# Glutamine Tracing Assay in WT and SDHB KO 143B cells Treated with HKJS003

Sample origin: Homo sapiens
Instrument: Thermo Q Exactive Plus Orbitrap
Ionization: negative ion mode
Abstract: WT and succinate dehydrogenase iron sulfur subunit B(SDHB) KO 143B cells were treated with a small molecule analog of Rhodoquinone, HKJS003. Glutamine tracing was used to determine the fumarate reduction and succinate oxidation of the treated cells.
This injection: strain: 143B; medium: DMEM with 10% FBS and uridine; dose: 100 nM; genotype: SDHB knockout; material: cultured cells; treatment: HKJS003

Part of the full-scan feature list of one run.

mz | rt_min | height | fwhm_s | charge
89.013 | 2.80 | 6.6e4 | 28 | -
241.073 | 2.83 | 9.0e4 | 23 | 1
220.065 | 2.85 | 1.9e5 | 27 | -
131.070 | 2.85 | 7.8e4 | 92 | -
93.033 | 2.88 | 4.8e5 | 86 | -
132.019 | 2.88 | 6.5e4 | 31 | -
136.050 | 2.95 | 2.8e5 | 6 | -
94.003 | 2.95 | 1.2e5 | 6 | -
108.055 | 2.95 | 1.2e5 | 31 | -
152.046 | 2.95 | 1.1e5 | 7 | -
188.986 | 2.95 | 9.5e4 | 10 | -
120.019 | 2.95 | 7.8e4 | 31 | -
158.046 | 2.95 | 6.6e4 | 9 | -
188.057 | 2.95 | 6.5e4 | 7 | -
196.062 | 2.95 | 5.1e4 | 9 | -
209.045 | 3.00 | 1.5e5 | 28 | -
136.040 | 3.00 | 5.7e4 | 26 | -
142.050 | 3.05 | 7.7e4 | 41 | -
159.055 | 3.05 | 5.7e4 | 13 | -
236.096 | 3.07 | 1.5e5 | 138 | -
158.081 | 3.07 | 7.3e4 | 44 | -
137.037 | 3.07 | 5.8e4 | 13 | -
128.016 | 3.07 | 5.7e4 | 19 | -
172.040 | 3.12 | 1.4e5 | 23 | -
148.043 | 3.17 | 5.4e4 | 32 | -
188.092 | 3.19 | 3.2e5 | 34 | 1
332.174 | 3.19 | 9.3e4 | 77 | -
135.011 | 3.22 | 1.8e5 | 17 | -
153.091 | 3.22 | 5.8e4 | 157 | -
93.033 | 3.24 | 4.4e5 | 16 | 1
125.035 | 3.24 | 2.8e5 | 23 | -
136.051 | 3.24 | 2.7e5 | 19 | -
94.003 | 3.24 | 1.1e5 | 6 | -
144.045 | 3.24 | 9.5e4 | 15 | -
158.046 | 3.24 | 8.7e4 | 6 | -
107.037 | 3.24 | 7.7e4 | 12 | -
174.078 | 3.24 | 6.8e4 | 16 | -
228.089 | 3.24 | 6.6e4 | 3 | -
164.082 | 3.24 | 6.5e4 | 12 | -
200.093 | 3.24 | 6.1e4 | 10 | -
129.091 | 3.27 | 3.7e5 | 28 | -
241.083 | 3.27 | 2.9e5 | 15 | 1
98.060 | 3.27 | 1.4e5 | 25 | -
304.079 | 3.27 | 8.0e4 | 15 | -
115.075 | 3.29 | 3.9e5 | 10 | -
352.041 | 3.29 | 6.2e4 | 15 | -
176.020 | 3.32 | 3.7e5 | 13 | 2
121.040 | 3.32 | 3.6e5 | 17 | 1
375.031 | 3.32 | 1.2e5 | 13 | 1
89.013 | 3.32 | 5.1e4 | 41 | -
165.077 | 3.36 | 3.8e5 | 9 | -
357.062 | 3.36 | 5.0e4 | 20 | 1
137.082 | 3.39 | 7.3e4 | 15 | -
115.075 | 3.44 | 3.6e5 | 6 | -
136.051 | 3.44 | 2.9e5 | 26 | -
117.019 | 3.44 | 6.7e4 | 12 | -
211.073 | 3.44 | 5.1e4 | 16 | -
76.969 | 3.46 | 3.5e5 | 32 | -
146.027 | 3.46 | 8.9e4 | 20 | -
117.055 | 3.49 | 1.4e5 | 35 | -
180.989 | 3.49 | 5.2e4 | 108 | -
238.108 | 3.51 | 1.1e5 | 80 | -
189.542 | 3.51 | 6.5e4 | 28 | -
377.137 | 3.53 | 7.8e4 | 44 | -
168.049 | 3.53 | 5.6e4 | 128 | -
476.094 | 3.54 | 5.2e4 | 25 | -
91.029 | 3.56 | 4.6e5 | 7 | -
158.046 | 3.56 | 8.4e4 | 13 | -
174.078 | 3.56 | 6.2e4 | 15 | -
122.966 | 3.56 | 5.4e4 | 85 | -
174.066 | 3.56 | 5.4e4 | 15 | -
225.089 | 3.56 | 7.9e4 | 10 | -
93.033 | 3.58 | 4.6e5 | 10 | -
376.134 | 3.59 | 3.7e5 | 45 | -
146.965 | 3.61 | 2.9e5 | 67 | -
218.103 | 3.61 | 2.6e5 | 28 | -
139.075 | 3.61 | 9.5e4 | 18 | -
227.550 | 3.61 | 5.4e4 | 23 | -
76.003 | 3.63 | 1.4e5 | 12 | -
94.003 | 3.63 | 6.5e4 | 6 | -
87.044 | 3.66 | 3.3e5 | 359 | -
248.998 | 3.70 | 1.1e5 | 13 | 1
117.019 | 3.80 | 6.6e4 | 22 | -
177.022 | 3.80 | 5.4e4 | 13 | -
137.035 | 3.83 | 2.5e5 | 31 | -
155.035 | 3.83 | 6.7e4 | 13 | -
158.071 | 3.83 | 6.6e4 | 17 | -
89.013 | 3.83 | 6.0e4 | 16 | -
154.014 | 3.83 | 6.0e4 | 10 | -
172.070 | 3.83 | 5.4e4 | 16 | -
205.073 | 3.83 | 5.4e4 | 7 | -
93.045 | 3.83 | 5.2e4 | 32 | -
115.075 | 3.85 | 3.7e5 | 48 | -
345.126 | 3.85 | 8.1e4 | 10 | -
150.055 | 3.87 | 4.4e5 | 15 | 1
122.024 | 3.87 | 1.6e5 | 26 | -
85.028 | 3.90 | 2.5e5 | 384 | -
191.082 | 3.90 | 2.2e5 | 22 | -
138.055 | 3.90 | 8.9e4 | 19 | -
76.969 | 3.92 | 3.7e5 | 28 | -
166.050 | 3.92 | 1.5e5 | 19 | -
178.061 | 3.92 | 5.7e4 | 17 | -
122.060 | 3.92 | 5.6e4 | 15 | -
122.035 | 3.95 | 4.2e5 | 16 | -
163.062 | 3.95 | 4.1e5 | 16 | -
99.019 | 3.95 | 4.1e5 | 15 | -
136.051 | 3.95 | 3.9e5 | 15 | 1
107.024 | 3.95 | 3.6e5 | 17 | -
133.051 | 3.95 | 3.5e5 | 32 | -
76.003 | 3.95 | 2.8e5 | 7 | -
114.018 | 3.95 | 2.6e5 | 19 | -
110.035 | 3.95 | 2.6e5 | 16 | -
95.024 | 3.95 | 2.4e5 | 16 | -
108.019 | 3.95 | 2.3e5 | 16 | -
93.008 | 3.95 | 2.2e5 | 17 | -
172.062 | 3.95 | 1.9e5 | 17 | -
149.046 | 3.95 | 1.9e5 | 17 | -
94.003 | 3.95 | 1.7e5 | 7 | -
111.055 | 3.95 | 1.7e5 | 17 | -
213.089 | 3.95 | 1.5e5 | 17 | -
97.039 | 3.95 | 1.5e5 | 19 | -
116.024 | 3.95 | 1.4e5 | 16 | -
138.030 | 3.95 | 1.4e5 | 15 | -
150.030 | 3.95 | 1.3e5 | 16 | -
98.035 | 3.95 | 1.3e5 | 16 | -
152.046 | 3.95 | 1.2e5 | 16 | -
123.019 | 3.95 | 1.2e5 | 19 | -
190.073 | 3.95 | 1.1e5 | 16 | -
117.019 | 3.95 | 1.0e5 | 10 | -
139.050 | 3.95 | 1.0e5 | 26 | -
161.082 | 3.95 | 9.8e4 | 19 | -
115.014 | 3.95 | 9.2e4 | 12 | -
113.034 | 3.95 | 9.0e4 | 50 | -
135.067 | 3.95 | 8.7e4 | 16 | -
100.003 | 3.95 | 8.4e4 | 26 | -
188.057 | 3.95 | 8.4e4 | 15 | -
115.050 | 3.95 | 8.4e4 | 23 | -
167.057 | 3.95 | 8.3e4 | 130 | -
147.030 | 3.95 | 8.2e4 | 17 | -
166.061 | 3.95 | 8.2e4 | 16 | -
135.019 | 3.95 | 7.9e4 | 19 | -
104.024 | 3.95 | 7.9e4 | 12 | -
140.045 | 3.95 | 7.8e4 | 15 | -
151.050 | 3.95 | 7.7e4 | 19 | -
174.066 | 3.95 | 7.7e4 | 16 | -
146.054 | 3.95 | 7.7e4 | 15 | -
76.987 | 3.95 | 7.4e4 | 16 | -
132.019 | 3.95 | 7.2e4 | 17 | -
174.078 | 3.95 | 7.1e4 | 17 | -
196.062 | 3.95 | 6.6e4 | 15 | -
211.073 | 3.95 | 6.1e4 | 15 | -
176.046 | 3.95 | 6.1e4 | 16 | -
141.030 | 3.95 | 5.8e4 | 7 | -
203.057 | 3.95 | 5.7e4 | 17 | -
143.035 | 3.95 | 5.6e4 | 12 | -
176.057 | 3.95 | 5.5e4 | 9 | -
127.014 | 3.95 | 5.5e4 | 71 | -
223.073 | 3.95 | 5.5e4 | 15 | -
149.035 | 3.95 | 5.4e4 | 9 | -
179.057 | 3.95 | 5.3e4 | 17 | -
138.066 | 3.97 | 1.7e5 | 20 | -
146.035 | 3.97 | 1.3e5 | 26 | -
134.071 | 3.97 | 1.3e5 | 16 | -
162.959 | 3.97 | 1.1e5 | 63 | -
135.030 | 3.97 | 1.0e5 | 17 | -
200.094 | 3.97 | 9.9e4 | 17 | -
204.066 | 3.97 | 9.3e4 | 19 | -
105.045 | 4.00 | 4.0e5 | 32 | -
146.965 | 4.00 | 3.3e5 | 39 | -
173.082 | 4.00 | 2.0e5 | 19 | -
187.062 | 4.00 | 1.4e5 | 19 | -
184.062 | 4.00 | 1.3e5 | 19 | -
214.073 | 4.00 | 1.0e5 | 17 | -
120.019 | 4.00 | 8.8e4 | 19 | -
162.078 | 4.00 | 8.2e4 | 25 | -
212.094 | 4.00 | 8.1e4 | 19 | -
156.056 | 4.00 | 8.1e4 | 17 | -
119.060 | 4.00 | 7.9e4 | 32 | -
228.932 | 4.00 | 7.1e4 | 36 | -
237.089 | 4.00 | 7.1e4 | 15 | -
178.902 | 4.00 | 7.1e4 | 125 | -
239.105 | 4.00 | 6.4e4 | 16 | -
151.062 | 4.00 | 6.0e4 | 16 | -
177.041 | 4.00 | 5.2e4 | 9 | -
142.040 | 4.00 | 5.1e4 | 25 | -
199.073 | 4.00 | 5.1e4 | 15 | -
230.104 | 4.00 | 5.0e4 | 16 | -
552.297 | 4.02 | 6.4e4 | 128 | -
179.034 | 4.04 | 6.3e4 | 16 | -
137.966 | 4.04 | 5.9e4 | 101 | -
192.033 | 4.07 | 4.7e5 | 19 | 1
252.088 | 4.07 | 2.1e5 | 20 | -
162.022 | 4.07 | 1.5e5 | 19 | -
172.994 | 4.07 | 7.4e4 | 13 | -
112.016 | 4.07 | 6.7e4 | 12 | -
87.007 | 4.09 | 3.1e5 | 10 | -
91.029 | 4.12 | 4.7e5 | 6 | -
75.007 | 4.12 | 3.9e5 | 58 | -
151.012 | 4.12 | 1.0e5 | 13 | -
146.054 | 4.14 | 6.2e4 | 7 | -
239.105 | 4.14 | 6.2e4 | 4 | -
135.067 | 4.14 | 5.6e4 | 12 | -
91.029 | 4.24 | 3.9e5 | 9 | -
103.039 | 4.24 | 1.8e5 | 25 | -
158.045 | 4.24 | 1.1e5 | 19 | -
228.089 | 4.24 | 7.9e4 | 3 | -
131.083 | 4.24 | 6.5e4 | 176 | -
140.071 | 4.24 | 5.7e4 | 31 | -
132.011 | 4.26 | 1.6e5 | 7 | -
289.102 | 4.26 | 1.4e5 | 25 | 1
305.079 | 4.26 | 9.7e4 | 16 | -
249.063 | 4.26 | 6.5e4 | 15 | -
76.969 | 4.29 | 3.6e5 | 9 | -
236.060 | 4.29 | 1.1e5 | 20 | -
221.104 | 4.31 | 4.1e5 | 17 | -
146.081 | 4.34 | 1.9e5 | 7 | -
222.097 | 4.34 | 1.8e5 | 19 | -
260.094 | 4.34 | 9.6e4 | 15 | 1
136.051 | 4.36 | 3.3e5 | 16 | -
132.011 | 4.36 | 2.3e5 | 13 | -
93.008 | 4.36 | 1.9e5 | 9 | -
173.046 | 4.36 | 1.9e5 | 9 | -
184.062 | 4.36 | 1.5e5 | 9 | -
76.003 | 4.36 | 1.5e5 | 6 | -
133.040 | 4.36 | 1.5e5 | 7 | -
116.024 | 4.36 | 1.4e5 | 7 | -
216.089 | 4.36 | 1.3e5 | 9 | -
201.078 | 4.36 | 1.2e5 | 7 | -
196.062 | 4.36 | 1.2e5 | 6 | -
225.089 | 4.36 | 1.2e5 | 7 | -
161.082 | 4.36 | 1.2e5 | 9 | -
94.003 | 4.36 | 1.1e5 | 7 | -
120.019 | 4.36 | 1.1e5 | 7 | -
218.113 | 4.36 | 9.5e4 | 6 | -
174.078 | 4.36 | 9.0e4 | 10 | -
147.030 | 4.36 | 9.0e4 | 6 | -
160.061 | 4.36 | 8.6e4 | 17 | -
188.057 | 4.36 | 8.6e4 | 6 | -
191.057 | 4.36 | 8.4e4 | 7 | -
135.067 | 4.36 | 8.4e4 | 7 | -
203.093 | 4.36 | 7.6e4 | 7 | -
162.078 | 4.36 | 7.3e4 | 10 | -
126.030 | 4.36 | 7.1e4 | 29 | -
188.093 | 4.36 | 6.6e4 | 7 | -
164.082 | 4.36 | 6.5e4 | 20 | -
179.057 | 4.36 | 6.5e4 | 7 | -
146.054 | 4.36 | 6.3e4 | 9 | -
178.062 | 4.36 | 6.3e4 | 6 | -
200.057 | 4.36 | 6.2e4 | 17 | -
94.037 | 4.36 | 5.8e4 | 38 | -
159.030 | 4.36 | 5.8e4 | 6 | -
199.073 | 4.36 | 5.5e4 | 9 | -
151.062 | 4.36 | 5.4e4 | 7 | -
140.045 | 4.36 | 5.2e4 | 13 | -
277.018 | 4.36 | 2.8e5 | 10 | 1
110.975 | 4.38 | 2.0e5 | 17 | -
104.024 | 4.38 | 5.4e4 | 6 | -
218.114 | 4.41 | 2.2e5 | 6 | -
439.212 | 4.41 | 6.8e4 | 12 | -
138.019 | 4.41 | 6.4e4 | 131 | -
243.100 | 4.43 | 5.2e4 | 3 | -
255.100 | 4.43 | 5.1e4 | 6 | -
133.051 | 4.48 | 1.7e5 | 4 | -
461.194 | 4.48 | 8.9e4 | 14 | 1
549.174 | 4.48 | 6.0e4 | 16 | 1
113.060 | 4.48 | 5.6e4 | 32 | -
445.200 | 4.48 | 3.3e5 | 16 | -
318.029 | 4.48 | 2.5e5 | 22 | -
400.055 | 4.48 | 1.2e5 | 21 | -
219.101 | 4.50 | 1.8e5 | 22 | -
530.280 | 4.50 | 1.7e5 | 20 | -
244.100 | 4.50 | 1.5e5 | 16 | -
321.081 | 4.50 | 1.4e5 | 23 | -
144.029 | 4.50 | 1.2e5 | 32 | -
254.080 | 4.50 | 9.2e4 | 21 | -
103.998 | 4.50 | 9.2e4 | 98 | -
444.204 | 4.50 | 9.1e4 | 14 | -
138.018 | 4.50 | 6.4e4 | 9 | -
545.299 | 4.50 | 5.1e4 | 19 | -
229.134 | 4.53 | 1.8e5 | 29 | -
204.087 | 4.53 | 1.4e5 | 29 | -
309.113 | 4.53 | 6.9e4 | 20 | -
226.089 | 4.53 | 5.2e4 | 14 | -
446.204 | 4.53 | 7.6e4 | 13 | -
516.264 | 4.53 | 7.2e4 | 19 | 1
531.283 | 4.53 | 5.6e4 | 17 | -
136.050 | 4.55 | 2.4e5 | 9 | -
168.066 | 4.55 | 1.6e5 | 17 | -
392.069 | 4.55 | 9.3e4 | 23 | -
481.179 | 4.55 | 8.5e4 | 16 | -
558.311 | 4.55 | 8.4e4 | 23 | -
256.059 | 4.55 | 8.1e4 | 16 | -
180.033 | 4.55 | 5.4e4 | 19 | -
459.197 | 4.56 | 4.6e5 | 17 | 1
303.081 | 4.56 | 3.1e5 | 23 | -
84.008 | 4.58 | 2.6e5 | 10 | -
133.051 | 4.58 | 2.2e5 | 6 | -
544.296 | 4.58 | 1.4e5 | 20 | -
489.164 | 4.58 | 6.1e4 | 16 | 1
251.105 | 4.58 | 5.5e4 | 17 | -
429.191 | 4.58 | 7.0e4 | 20 | -
439.220 | 4.60 | 8.9e4 | 16 | -
218.206 | 4.60 | 8.1e4 | 9 | -
221.110 | 4.60 | 5.7e4 | 18 | -
145.086 | 4.60 | 5.2e4 | 11 | -
82.953 | 4.62 | 2.7e5 | 14 | -
228.127 | 4.62 | 2.7e5 | 30 | -
84.950 | 4.62 | 1.1e5 | 14 | -
133.065 | 4.62 | 5.5e4 | 10 | -
93.033 | 4.65 | 4.6e5 | 12 | -
262.067 | 4.65 | 2.1e5 | 22 | -
190.036 | 4.65 | 1.2e5 | 19 | -
196.072 | 4.65 | 1.1e5 | 23 | -
119.060 | 4.65 | 8.8e4 | 20 | -
89.036 | 4.65 | 7.4e4 | 27 | -
187.097 | 4.65 | 6.4e4 | 168 | -
76.003 | 4.67 | 1.5e5 | 13 | -
146.045 | 4.67 | 1.3e5 | 6 | -
76.987 | 4.67 | 7.5e4 | 7 | -
140.046 | 4.67 | 6.6e4 | 16 | -
117.019 | 4.67 | 6.0e4 | 12 | -
104.024 | 4.67 | 5.3e4 | 7 | -
126.030 | 4.67 | 5.3e4 | 34 | -
135.019 | 4.67 | 5.2e4 | 9 | -
199.062 | 4.67 | 5.0e4 | 10 | -
115.039 | 4.70 | 3.8e5 | 16 | -
148.006 | 4.70 | 1.0e5 | 19 | -
251.079 | 4.70 | 5.3e4 | 16 | -
217.998 | 4.70 | 5.1e4 | 7 | -
130.050 | 4.72 | 4.2e5 | 19 | -
129.055 | 4.72 | 3.9e5 | 43 | -
131.047 | 4.72 | 6.4e4 | 17 | -
91.039 | 4.72 | 5.3e4 | 14 | -
235.072 | 4.74 | 1.3e5 | 17 | -
168.024 | 4.74 | 9.5e4 | 16 | -
127.014 | 4.74 | 5.8e4 | 39 | -
84.008 | 4.77 | 2.7e5 | 176 | -
95.024 | 4.77 | 2.0e5 | 39 | -
94.003 | 4.77 | 1.4e5 | 13 | -
117.019 | 4.77 | 1.1e5 | 10 | -
152.046 | 4.77 | 1.0e5 | 14 | -
228.089 | 4.77 | 9.4e4 | 7 | -
147.030 | 4.77 | 8.9e4 | 9 | -
126.055 | 4.77 | 7.5e4 | 34 | -
230.104 | 4.77 | 6.0e4 | 17 | -
470.159 | 4.77 | 6.7e4 | 12 | 1
148.051 | 4.79 | 4.5e5 | 11 | -
105.045 | 4.79 | 4.4e5 | 9 | -
134.035 | 4.79 | 4.4e5 | 19 | -
122.035 | 4.79 | 4.2e5 | 7 | -
123.055 | 4.79 | 3.9e5 | 22 | -
136.051 | 4.79 | 3.9e5 | 9 | -
159.067 | 4.79 | 3.4e5 | 9 | -
163.062 | 4.79 | 3.3e5 | 19 | -
150.066 | 4.79 | 3.1e5 | 36 | -
90.008 | 4.79 | 2.7e5 | 20 | -
124.050 | 4.79 | 2.7e5 | 20 | -
175.062 | 4.79 | 2.4e5 | 9 | -
110.035 | 4.79 | 2.4e5 | 14 | -
144.056 | 4.79 | 2.3e5 | 7 | -
172.062 | 4.79 | 2.1e5 | 7 | -
93.008 | 4.79 | 2.0e5 | 14 | -
177.077 | 4.79 | 2.0e5 | 7 | -
189.078 | 4.79 | 1.9e5 | 20 | -
173.082 | 4.79 | 1.9e5 | 9 | -
146.071 | 4.79 | 1.9e5 | 19 | -
198.078 | 4.79 | 1.8e5 | 9 | -
116.024 | 4.79 | 1.7e5 | 6 | -
202.073 | 4.79 | 1.7e5 | 7 | -
138.066 | 4.79 | 1.7e5 | 23 | -
149.046 | 4.79 | 1.7e5 | 7 | -
187.062 | 4.79 | 1.6e5 | 7 | -
146.035 | 4.79 | 1.6e5 | 7 | -
210.078 | 4.79 | 1.5e5 | 7 | -
161.046 | 4.79 | 1.5e5 | 7 | -
184.062 | 4.79 | 1.4e5 | 7 | -
133.040 | 4.79 | 1.3e5 | 7 | -
201.078 | 4.79 | 1.3e5 | 6 | -
160.051 | 4.79 | 1.3e5 | 20 | -
119.024 | 4.79 | 1.2e5 | 7 | -
183.067 | 4.79 | 1.2e5 | 7 | -
158.046 | 4.79 | 1.2e5 | 4 | -
174.066 | 4.79 | 1.2e5 | 7 | -
135.055 | 4.79 | 1.1e5 | 9 | -
200.094 | 4.79 | 1.1e5 | 9 | -
150.030 | 4.79 | 1.1e5 | 17 | -
164.046 | 4.79 | 1.1e5 | 7 | -
212.094 | 4.79 | 1.1e5 | 7 | -
94.029 | 4.79 | 1.0e5 | 45 | -
196.062 | 4.79 | 1.0e5 | 7 | -
120.019 | 4.79 | 9.7e4 | 7 | -
135.030 | 4.79 | 9.3e4 | 9 | -
158.071 | 4.79 | 9.2e4 | 9 | -
166.061 | 4.79 | 8.9e4 | 19 | -
156.056 | 4.79 | 8.9e4 | 7 | -
132.019 | 4.79 | 8.7e4 | 7 | -
139.050 | 4.79 | 8.6e4 | 19 | -
163.039 | 4.79 | 8.3e4 | 17 | -
89.013 | 4.79 | 7.9e4 | 16 | -
162.078 | 4.79 | 7.5e4 | 19 | -
